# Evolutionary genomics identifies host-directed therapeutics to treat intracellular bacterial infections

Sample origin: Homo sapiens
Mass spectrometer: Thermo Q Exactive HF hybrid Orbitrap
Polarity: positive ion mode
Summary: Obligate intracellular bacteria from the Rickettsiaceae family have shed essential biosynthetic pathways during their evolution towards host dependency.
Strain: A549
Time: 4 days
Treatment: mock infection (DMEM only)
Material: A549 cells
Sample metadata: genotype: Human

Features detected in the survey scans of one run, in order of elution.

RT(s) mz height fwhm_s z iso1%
88 103.131 3.4e5 12 - -
88 181.993 3.3e5 10 - -
88 182.975 7.0e5 11 - -
88 121.966 3.9e5 12 - -
88 251.185 2.9e5 3 - -
88 302.921 2.5e5 3 - -
89 95.085 2.5e5 16 - -
89 91.054 2.5e5 4 - -
89 140.991 2.3e5 5 - -
89 130.168 2.3e6 4 - -
89 130.148 1.6e6 5 - -
89 129.743 6.3e5 3 - -
89 322.883 3.3e5 9 - -
90 130.187 2.7e6 3 1 11
90 132.169 2.8e5 9 - -
90 147.984 6.4e5 8 - -
90 149.023 4.4e5 6 - -
90 99.014 3.6e5 6 - -
90 176.953 2.8e5 5 - -
91 224.988 2.5e5 6 - -
91 77.039 4.0e5 7 - -
91 100.510 2.5e5 8 - -
92 213.983 1.2e6 18 - -
92 320.885 7.1e5 15 - -
92 355.876 5.4e5 12 - -
92 180.022 4.4e5 17 - -
92 208.154 3.9e5 3 - -
92 215.980 3.8e5 7 - -
92 215.088 3.4e5 4 - -
92 295.287 3.3e5 5 - -
92 277.860 3.2e5 11 - -
92 137.988 2.8e5 9 - -
92 314.850 2.6e5 3 - -
93 174.953 1.2e6 25 - -
93 251.185 3.5e5 14 - -
93 202.122 2.3e5 10 - -
93 318.886 1.5e6 16 - -
93 191.154 4.4e5 8 - -
93 313.928 2.7e5 15 - -
94 131.930 5.9e5 26 - -
